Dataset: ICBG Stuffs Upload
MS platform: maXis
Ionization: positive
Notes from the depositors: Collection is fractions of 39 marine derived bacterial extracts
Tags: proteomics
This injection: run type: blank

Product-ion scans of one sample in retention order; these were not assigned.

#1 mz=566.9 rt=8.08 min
91.0 17
105.1 20
119.0 19
127.1 22
148.6 13
159.0 100
160.0 15
179.0 21
200.6 20
207.1 14
227.0 94
227.9 15
250.5 14
284.1 17
295.2 25
346.0 13
392.3 15
404.2 19
428.3 15
543.4 25
545.5 15
564.4 16

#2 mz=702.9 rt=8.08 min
49.3 18
123.1 13
149.1 18
159.0 32
161.0 13
166.9 14
191.1 15
197.1 16
227.0 100
261.7 14
325.2 14
333.2 16
362.9 25
371.2 22
373.2 15
430.9 25
528.4 15
543.5 14
646.5 13
670.0 16
679.7 16
700.6 19

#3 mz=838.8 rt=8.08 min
58.7 19
91.0 22
102.9 20
141.0 19
145.8 21
159.0 33
177.0 19
227.0 100
246.5 22
294.9 22
305.2 25
362.9 33
363.9 18
430.9 23
525.3 21
577.3 19
685.4 19
730.4 18
735.7 20
801.5 20
815.5 19
838.7 19

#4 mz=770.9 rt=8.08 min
133.1 25
133.7 27
147.0 23
159.0 27
168.6 26
172.6 27
227.0 100
238.9 24
262.9 26
294.9 27
296.9 23
362.9 35
363.0 23
389.3 23
418.9 27
443.3 25
473.4 28
510.6 26
589.1 23
595.9 25
617.3 24
770.9 26

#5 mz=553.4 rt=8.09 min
134.0 43
135.1 47
159.0 37
181.1 46
183.1 38
195.1 41
205.5 35
227.1 36
233.1 38
322.9 42
331.0 35
365.2 37
470.9 38
471.4 36
512.3 37
544.0 39
546.0 36
550.3 43
550.6 78
551.3 43
551.8 37
553.4 100

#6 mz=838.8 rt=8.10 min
62.1 11
64.1 9
109.0 12
159.0 28
159.0 15
160.0 11
181.5 12
187.4 10
209.1 11
227.0 100
260.1 10
362.9 22
363.9 10
371.2 18
373.2 10
405.2 10
417.8 10
432.8 11
516.5 10
544.6 10
633.4 11
670.5 12

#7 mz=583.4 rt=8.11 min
58.3 20
135.1 20
141.0 27
153.0 19
159.0 59
184.9 21
215.2 19
222.9 18
240.9 20
242.9 19
280.9 22
392.3 22
513.4 21
519.3 21
528.4 21
554.4 23
557.4 23
563.4 20
575.4 21
581.3 25
581.5 22
583.4 100

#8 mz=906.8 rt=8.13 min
60.8 23
104.6 18
154.1 20
180.9 18
200.1 20
227.0 100
228.0 34
235.1 19
277.7 21
294.9 31
322.9 17
362.9 35
363.9 20
364.9 19
387.7 20
401.3 25
430.9 19
432.9 19
569.2 18
593.3 22
743.5 17
903.1 18

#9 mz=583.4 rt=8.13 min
107.0 26
147.1 25
159.0 44
160.0 40
207.7 26
240.9 47
241.1 35
242.9 31
279.4 30
291.1 29
319.3 28
405.2 26
409.3 35
434.9 39
482.3 31
514.8 27
532.3 32
554.3 37
554.8 29
580.3 31
581.4 27
583.4 100

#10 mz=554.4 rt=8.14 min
159.0 28
161.0 20
226.9 20
237.9 23
279.6 28
292.2 20
361.3 21
406.8 22
427.1 19
479.8 22
498.4 21
511.4 19
521.3 26
524.8 19
529.4 26
551.3 21
551.4 20
551.5 22
551.6 27
552.3 21
552.4 19
554.4 100

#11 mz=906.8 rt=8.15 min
55.1 24
142.2 26
153.5 31
159.0 50
226.5 31
226.9 100
229.0 35
230.9 26
242.3 32
294.9 29
319.1 30
320.9 35
362.2 28
362.9 63
397.3 27
422.9 27
430.9 59
524.9 30
534.3 24
621.8 29
770.9 25
902.5 28

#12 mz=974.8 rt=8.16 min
133.0 34
159.0 93
179.2 29
193.0 33
213.5 25
217.1 27
227.0 100
296.9 28
362.9 56
367.1 25
376.7 25
398.2 28
404.9 26
427.0 24
430.9 80
444.8 31
590.4 27
673.9 26
702.8 24
724.2 28
833.4 32
974.6 25

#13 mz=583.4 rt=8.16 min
157.1 14
158.2 16
163.0 18
176.0 12
242.9 16
243.9 13
255.5 13
284.9 14
306.9 14
308.9 12
315.9 15
331.9 15
383.8 13
393.4 16
411.2 13
428.3 13
487.4 16
525.3 14
550.3 15
553.9 14
581.3 13
583.4 100

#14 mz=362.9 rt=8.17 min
72.4 3
109.0 26
159.0 100
161.0 20
227.0 18
249.1 22
282.9 8
301.1 22
361.2 25
361.3 18

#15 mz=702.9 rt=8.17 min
99.7 24
108.1 18
133.9 17
159.0 64
164.2 27
189.2 25
227.0 100
235.0 18
292.2 18
292.9 18
306.9 17
313.2 20
329.3 20
371.0 18
371.1 25
373.1 19
375.2 17
471.4 17
622.1 18
666.4 18
699.5 22
702.7 27

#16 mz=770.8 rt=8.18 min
159.0 24
197.1 14
225.7 12
227.0 100
227.0 17
246.1 12
251.1 13
288.8 12
288.9 12
294.9 22
339.1 15
416.9 12
430.9 15
434.6 12
446.3 21
525.3 14
543.3 17
556.8 13
711.6 13
767.6 16
768.6 14
770.5 13

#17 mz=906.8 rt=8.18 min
91.0 16
103.6 16
113.4 16
159.0 55
177.0 19
218.9 16
223.1 18
227.0 100
227.0 31
227.9 16
243.2 17
250.1 18
261.0 17
312.3 20
346.8 17
362.9 27
405.2 16
430.9 29
460.3 16
473.8 16
602.4 16
828.8 28

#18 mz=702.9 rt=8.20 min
49.1 12
91.0 14
99.7 12
159.0 29
162.5 13
166.1 16
174.1 13
175.1 13
190.9 15
216.2 13
227.0 100
228.2 16
236.6 13
239.1 13
362.9 14
362.9 14
554.9 16
569.4 15
669.4 22
679.7 14
699.9 14
700.5 20

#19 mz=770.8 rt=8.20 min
69.8 29
105.4 25
108.1 28
133.0 27
159.0 80
227.0 100
237.1 26
240.1 25
300.9 25
312.9 27
362.9 35
416.2 25
430.9 45
480.8 29
513.3 27
554.9 27
558.5 25
574.4 25
593.3 36
686.5 34
740.9 32
769.2 26

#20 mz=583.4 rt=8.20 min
60.4 15
107.0 15
107.6 24
159.0 18
242.9 15
244.9 16
280.8 15
281.0 23
312.9 16
332.2 15
371.2 14
387.2 18
440.0 15
452.6 18
471.4 18
472.3 16
517.3 15
559.3 18
570.8 16
583.3 18
583.4 100
583.5 30

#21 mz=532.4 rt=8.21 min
159.0 42
162.9 49
186.5 58
227.0 44
286.2 53
291.1 42
319.3 46
337.4 44
369.2 43
400.2 51
405.2 44
407.5 52
431.3 52
472.3 47
473.3 46
498.8 74
513.4 40
527.0 55
529.4 100
530.4 43
532.4 63
532.4 52

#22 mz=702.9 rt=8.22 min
53.7 10
96.3 11
101.3 13
142.9 13
158.9 14
159.0 61
193.1 15
226.7 12
227.0 100
301.1 11
317.2 12
357.2 16
364.8 11
409.8 11
416.2 11
441.3 15
535.2 11
666.9 11
678.1 11
700.5 16
701.0 12
701.3 11

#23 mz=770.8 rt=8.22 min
107.7 13
123.0 15
153.6 15
159.0 22
175.0 12
226.9 100
228.0 14
249.1 13
252.2 20
270.8 19
309.2 14
367.3 14
391.2 15
411.2 13
494.8 15
588.4 14
655.9 13
689.6 13
726.2 20
733.3 13
758.9 20
767.6 15

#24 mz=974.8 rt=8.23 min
64.8 16
90.6 16
133.2 24
145.1 18
159.0 37
207.1 18
227.0 100
229.0 24
269.0 18
294.9 18
317.1 22
362.9 33
365.1 17
430.9 99
489.1 21
498.9 53
512.3 19
568.1 19
579.8 19
589.8 19
661.8 18
930.7 17

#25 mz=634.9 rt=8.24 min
47.8 14
55.2 15
55.3 17
91.0 14
130.9 14
144.2 17
159.0 100
160.0 22
212.3 14
224.9 22
227.0 84
272.2 14
280.0 13
301.2 14
310.3 19
313.6 13
371.2 22
467.8 13
529.7 16
586.7 17
588.6 15
632.7 15

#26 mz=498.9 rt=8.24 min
51.8 26
65.6 21
91.0 28
126.3 31
144.8 20
144.9 20
159.0 100
161.0 23
161.1 22
162.9 18
184.9 19
227.0 47
228.0 22
231.2 26
252.9 20
267.1 20
305.2 22
335.1 20
441.3 24
496.3 20
496.3 27
497.3 21

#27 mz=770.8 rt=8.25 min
59.8 14
83.9 15
159.0 41
159.0 12
160.0 12
222.6 13
227.0 100
281.1 13
289.0 12
309.1 13
329.2 14
360.2 17
362.9 36
363.9 13
389.9 14
399.2 16
430.9 18
503.4 13
753.5 13
756.5 14
770.8 19
771.1 13

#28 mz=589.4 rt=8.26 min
119.3 19
148.1 24
207.1 21
252.9 19
291.2 21
363.9 21
404.3 24
419.3 20
457.3 20
492.3 20
519.2 19
519.4 22
521.8 26
552.0 21
554.4 24
571.5 20
586.0 21
586.6 19
586.7 21
587.5 30
589.4 33
589.4 100

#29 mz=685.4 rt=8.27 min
70.2 19
159.0 23
193.1 26
219.1 14
219.1 14
296.1 15
299.2 15
305.2 17
344.2 15
352.9 17
420.9 17
433.3 14
472.4 15
563.8 15
601.5 15
619.4 14
682.1 18
683.4 20
683.6 16
685.4 100
685.5 18
685.6 16

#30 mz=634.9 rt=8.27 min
59.9 21
132.3 21
149.6 21
159.0 69
159.1 22
163.1 24
209.1 26
227.0 100
227.0 23
252.9 22
277.2 22
289.1 21
289.2 21
298.9 24
320.4 26
407.3 22
507.3 23
544.5 27
571.4 26
607.4 23
614.4 22
634.9 59

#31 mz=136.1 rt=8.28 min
91.1 31
105.5 50
106.1 41
120.1 100
120.1 40
121.1 58
121.8 25
122.1 36
127.5 52

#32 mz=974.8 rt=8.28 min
46.1 17
102.0 18
120.5 15
159.0 32
163.1 16
169.1 15
227.0 100
229.0 15
294.9 15
302.2 18
371.2 16
373.3 19
403.2 16
405.9 17
434.2 17
477.3 15
498.9 26
512.9 15
666.4 16
696.7 17
791.6 15
972.8 16

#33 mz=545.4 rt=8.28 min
119.0 26
149.0 26
159.0 31
164.0 29
164.0 29
179.0 31
193.1 30
236.1 26
236.9 25
299.1 33
329.3 25
343.1 32
345.2 26
356.1 37
358.3 25
391.3 26
433.3 28
483.4 30
510.8 27
543.2 29
543.5 38
545.4 100

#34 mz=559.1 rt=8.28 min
73.0 19
74.2 18
115.1 28
235.1 19
248.2 18
261.5 20
262.9 19
287.0 20
337.2 20
357.1 34
365.8 19
402.3 21
417.0 17
460.8 18
499.2 20
499.4 18
541.1 18
556.6 20
557.4 20
559.1 100
559.3 18
559.4 34

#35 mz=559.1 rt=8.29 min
135.1 13
162.1 15
162.9 15
207.1 15
222.9 13
266.1 16
277.1 13
289.0 13
320.9 14
331.9 14
357.1 26
363.1 17
375.8 14
415.2 14
427.3 14
499.4 13
526.4 20
551.8 16
557.4 13
558.9 16
559.1 100
559.4 14

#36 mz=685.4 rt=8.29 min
106.9 23
123.1 21
226.9 17
303.2 16
362.9 15
367.0 20
488.9 15
524.9 16
571.4 15
586.0 16
623.6 16
664.1 18
664.4 15
664.9 17
666.4 15
667.2 17
667.4 19
674.5 16
682.1 14
682.9 15
685.4 100
685.5 23

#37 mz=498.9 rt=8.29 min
80.1 44
91.0 31
120.0 26
155.2 25
159.0 100
159.2 29
160.0 31
163.0 29
173.0 33
183.0 28
203.3 31
227.0 54
238.1 37
258.2 34
322.9 43
366.9 35
423.3 30
449.3 33
457.3 30
476.0 34
496.3 37
496.8 28

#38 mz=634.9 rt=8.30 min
117.4 25
150.3 32
157.1 35
159.0 94
159.0 25
163.9 24
184.9 28
227.0 100
253.1 27
308.2 33
347.1 30
489.4 25
521.8 27
533.6 36
569.5 28
575.4 25
620.8 28
631.9 37
632.7 26
633.2 25
633.3 27
635.1 29

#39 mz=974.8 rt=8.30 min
73.3 17
120.9 13
159.0 47
184.2 14
223.2 16
227.0 100
271.0 12
298.9 17
359.2 14
362.9 56
378.2 14
430.9 24
431.0 13
431.9 13
468.6 15
471.3 13
498.9 13
566.3 13
566.9 13
721.6 12
745.7 14
937.8 13

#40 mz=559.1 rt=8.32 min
141.0 27
142.1 21
162.9 20
193.1 19
218.9 21
226.0 23
227.0 40
230.9 33
251.1 26
262.9 22
270.0 22
333.8 20
357.1 23
426.2 20
458.4 25
461.3 20
557.0 22
557.4 27
559.1 100
559.2 21
559.4 22
559.4 30

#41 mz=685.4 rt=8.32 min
159.0 24
193.1 13
230.9 15
242.6 16
261.2 14
263.2 16
300.9 13
303.9 13
371.1 14
403.3 13
439.1 13
556.8 13
583.9 13
588.6 15
619.5 15
638.8 13
677.0 18
682.4 13
682.8 14
685.4 100
685.5 18
685.6 14

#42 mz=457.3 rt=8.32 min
113.1 12
116.1 19
141.0 15
147.8 12
159.0 13
165.0 12
169.0 16
203.0 16
254.9 16
263.1 14
295.2 10
333.2 12
367.2 11
369.2 12
373.3 15
389.3 14
400.1 15
447.3 13
454.6 13
457.1 15
457.3 15
457.4 100

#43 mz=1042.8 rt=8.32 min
84.8 27
135.0 26
146.4 22
158.6 23
159.0 28
227.0 100
242.5 23
294.9 26
330.3 25
336.6 24
362.9 77
395.0 26
424.3 29
427.3 22
430.9 82
481.1 24
566.9 39
704.5 23
792.7 27
838.4 23
866.8 27
916.5 26

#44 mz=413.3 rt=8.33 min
57.3 13
93.3 19
139.0 18
151.1 15
162.9 24
166.1 17
176.1 15
222.9 19
279.8 19
322.6 10
336.1 17
357.2 11
371.1 14
371.6 16
391.2 13
395.2 18
411.2 15
411.7 24
412.9 10
413.1 12
413.3 100
413.4 16

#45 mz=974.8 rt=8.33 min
82.0 25
137.1 24
159.0 48
169.4 24
179.9 29
217.1 25
227.0 100
228.0 30
294.9 28
330.2 25
362.9 51
413.3 25
430.9 75
437.1 27
459.4 27
498.4 24
521.4 24
578.4 24
602.1 27
672.4 24
699.8 29
951.7 28

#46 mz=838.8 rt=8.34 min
159.0 34
173.1 10
185.2 8
220.4 7
226.1 8
227.0 100
291.0 10
301.2 7
320.9 9
362.9 18
375.2 8
430.9 16
430.9 17
441.2 9
502.9 7
552.8 9
627.9 10
630.5 7
642.2 8
670.4 9
723.7 7
802.0 8

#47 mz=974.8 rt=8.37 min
48.6 22
117.5 17
150.3 22
157.1 19
159.0 34
179.1 17
209.6 18
226.9 100
336.9 17
350.2 18
355.1 21
362.9 42
430.9 23
430.9 32
498.9 30
592.8 19
630.6 17
671.8 21
691.1 22
728.7 21
746.8 17
800.8 19

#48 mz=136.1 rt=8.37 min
91.1 53
94.0 39
106.1 37
121.1 100
122.1 34
123.1 35
136.1 53

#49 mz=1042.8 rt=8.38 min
65.9 30
159.0 45
166.5 29
174.9 33
227.0 100
228.0 51
230.3 24
242.9 24
313.2 24
362.9 49
378.3 28
429.8 36
430.9 63
435.2 28
465.2 27
474.9 25
527.4 30
575.2 25
634.9 25
685.4 25
749.8 28
1038.8 44

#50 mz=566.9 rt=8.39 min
82.3 15
95.3 16
121.4 15
138.6 15
159.0 40
161.0 15
162.9 16
227.0 100
227.0 21
298.9 15
307.3 23
312.3 16
341.2 16
351.2 16
363.0 15
432.2 15
445.3 15
445.4 16
505.3 14
533.3 14
563.4 18
565.3 18

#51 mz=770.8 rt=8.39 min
93.1 11
133.0 12
154.1 11
159.0 31
226.8 10
227.0 100
227.9 10
248.9 10
255.0 11
299.1 12
315.1 10
369.1 11
447.8 12
477.9 11
555.5 13
640.1 10
665.5 10
688.4 10
711.8 11
746.5 10
749.5 12
770.5 12

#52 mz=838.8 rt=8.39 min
113.4 13
135.0 11
141.9 15
143.1 13
159.0 46
159.2 14
163.1 12
173.1 14
227.0 100
227.1 12
270.1 11
294.9 11
321.2 11
362.9 21
371.2 13
384.2 11
403.3 11
430.9 20
498.4 13
803.5 12
805.0 11
835.7 11

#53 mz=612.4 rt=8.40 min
83.0 29
159.0 28
169.0 38
225.0 25
229.0 27
267.0 29
269.1 29
308.1 25
329.2 32
372.2 25
400.0 32
405.7 26
417.9 27
419.6 32
577.9 25
588.8 27
598.4 37
609.3 43
609.7 29
610.3 28
610.5 61
612.4 100

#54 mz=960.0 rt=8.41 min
46.1 36
59.0 32
108.0 34
159.0 63
191.4 39
227.0 100
233.1 40
287.0 33
301.2 34
303.2 32
315.1 31
371.2 39
407.2 49
427.9 36
477.8 36
538.8 34
551.4 34
553.3 38
562.8 32
635.3 32
728.8 41
888.7 33

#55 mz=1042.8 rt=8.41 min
130.2 22
149.0 25
159.0 34
217.2 21
227.0 100
228.0 27
243.9 20
328.3 23
362.9 54
391.3 24
407.2 23
430.9 60
506.4 19
707.6 19
740.8 20
763.9 21
774.5 19
796.5 20
857.5 20
870.8 24
882.8 21
909.6 23

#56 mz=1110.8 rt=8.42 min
67.5 38
78.6 21
150.0 27
159.0 24
183.4 27
227.0 100
302.2 27
362.9 52
369.2 24
370.2 22
419.1 39
430.9 68
447.3 24
498.9 31
500.9 27
530.0 24
552.3 29
566.9 29
566.9 40
706.2 24
719.9 22
771.7 23

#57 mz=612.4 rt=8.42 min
135.0 31
159.0 27
162.9 29
167.2 32
176.1 26
209.2 34
226.9 30
235.1 28
239.0 24
343.2 25
352.5 25
373.2 27
384.8 27
556.3 25
556.8 26
560.2 31
589.7 25
590.1 26
609.7 26
610.3 26
612.4 100
612.5 35

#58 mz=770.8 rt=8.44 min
46.1 19
60.7 22
108.2 16
159.0 43
227.0 100
227.0 16
229.0 27
233.1 16
277.2 17
297.1 17
310.7 20
345.2 26
481.3 17
491.3 16
587.3 16
634.9 15
660.8 20
705.1 19
757.7 17
768.7 23
768.9 16
770.7 17

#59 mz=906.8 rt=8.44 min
53.3 31
104.1 27
105.0 38
159.0 75
178.1 30
185.0 35
197.1 31
209.1 27
227.0 100
299.0 27
300.6 32
301.2 33
359.1 30
362.9 33
400.8 29
439.1 37
498.9 43
601.5 28
667.5 30
672.6 29
794.5 28
905.0 36

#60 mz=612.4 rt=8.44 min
135.0 54
162.6 36
177.1 42
187.1 37
204.1 40
277.8 49
280.9 43
301.2 41
307.1 39
366.2 41
460.4 43
467.3 36
502.3 42
518.3 41
535.5 52
554.5 37
571.4 40
586.7 55
590.1 64
610.4 37
612.0 47
612.4 100

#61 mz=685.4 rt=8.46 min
135.0 9
168.1 5
183.1 5
184.9 5
241.0 5
348.2 5
360.3 5
391.3 5
456.6 5
505.3 8
557.5 6
567.6 6
611.3 5
624.5 7
662.9 5
682.9 6
683.6 8
683.6 10
685.2 6
685.4 100
685.5 6
685.6 7

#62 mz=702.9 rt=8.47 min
66.8 17
137.1 18
159.0 79
227.0 100
271.0 19
279.2 18
294.9 17
301.2 17
313.2 18
353.2 18
362.9 20
402.2 20
461.4 22
549.4 18
666.4 19
683.1 18
699.7 17
700.2 22
700.4 20
700.5 21
700.7 20
701.1 23

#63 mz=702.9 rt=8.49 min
66.8 15
103.3 17
159.0 61
161.0 19
225.0 16
227.0 100
294.2 14
302.2 17
359.2 15
362.9 14
383.2 15
461.4 15
533.4 14
593.8 15
598.4 14
646.5 14
666.4 19
685.5 16
694.3 19
700.5 23
702.5 17
703.1 14
